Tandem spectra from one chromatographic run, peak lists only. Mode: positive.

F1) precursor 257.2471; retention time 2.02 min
# tall (25-100%)
82.982	84.977	117.090	145.119	219.214	234.935	237.225	257.247
# medium (5-25%)
135.115

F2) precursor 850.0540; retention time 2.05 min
# tall (25-100%)
226.006	245.930	247.922	374.834	456.939	523.207	563.970	647.974	695.964	702.342	738.208	766.689	789.227	808.002	809.001
# medium (5-25%)
413.257	431.950	452.969	454.869	456.377	471.938	485.546	591.132	599.177	663.996	666.152	675.994	704.750

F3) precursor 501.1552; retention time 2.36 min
# tall (25-100%)
501.158
# medium (5-25%)
181.053	284.898	293.174	299.199	309.095	359.957	365.727	366.123	375.146	399.141	403.703	409.031	434.999	495.401	498.156	499.156
# short (0-5%)
193.906	499.205

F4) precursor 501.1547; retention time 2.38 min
# tall (25-100%)
501.153
# medium (5-25%)
185.081	194.037	211.053	249.030	313.192	371.190	405.821	418.187	457.917	469.562	476.197	498.832	499.214
# short (0-5%)
94.041	178.172

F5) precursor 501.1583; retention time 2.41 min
# tall (25-100%)
194.031	501.157
# medium (5-25%)
186.998	192.015	196.034	275.094	379.170	442.186	499.195
# short (0-5%)
313.760

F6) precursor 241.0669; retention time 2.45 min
# tall (25-100%)
107.967	122.052	123.079	163.071	180.911	181.048	195.138	198.980	205.196	221.218	241.067
# medium (5-25%)
108.047

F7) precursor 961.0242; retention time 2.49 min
# tall (25-100%)
137.002	339.176	449.038	449.127	505.137	557.386	588.980	665.052	665.730	713.425	730.592	764.024	769.220	782.637	811.734	821.659	864.056	877.795	898.334	901.988	917.892	946.942	949.884	958.023
# medium (5-25%)
305.171	326.346	819.686	950.448

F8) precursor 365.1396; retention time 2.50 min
# tall (25-100%)
150.921	177.116	220.065	251.972	265.146	285.173	296.215	304.233	305.867	317.203	321.128	325.164	328.171	341.232	363.169	365.137
# medium (5-25%)
205.048	362.904

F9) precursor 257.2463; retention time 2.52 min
# tall (25-100%)
116.039	163.140	179.146	195.102	195.175	224.143	232.036	255.103	257.246
# medium (5-25%)
78.083	95.086	123.123	139.110	150.139	155.062	219.209	220.209
# short (0-5%)
105.931

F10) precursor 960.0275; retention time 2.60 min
# tall (25-100%)
164.916	451.949	464.896	471.186	499.788	502.765	547.945	598.715	632.224	651.521	673.182	684.289	692.671	708.003	747.882	752.242	754.056	771.088	787.864	789.971	795.008	806.972	876.163	917.254	918.273	920.047	957.973	958.005

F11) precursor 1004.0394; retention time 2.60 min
# tall (25-100%)
347.834	426.885	447.088	540.012	551.819	685.018	802.224	878.067	943.994	944.990	945.987
# medium (5-25%)
316.073	551.267	649.437	723.037	751.162	893.598

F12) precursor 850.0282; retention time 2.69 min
# tall (25-100%)
146.996	169.057	249.108	249.910	268.130	292.923	299.930	328.670	359.953	411.071	436.035	447.059	544.002	545.121	583.973	627.983	635.968	638.767	655.938	675.980	694.023	739.015	745.152	773.157	781.024	783.128	808.014	810.006

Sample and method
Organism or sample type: Homo sapiens
Acquired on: maXis
Preparation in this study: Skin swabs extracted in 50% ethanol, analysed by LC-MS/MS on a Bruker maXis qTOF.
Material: facial skin swab
Time: day 9
Project: 3D molecular analysis of skin surface Time Course -man-Face. MS/MS Data
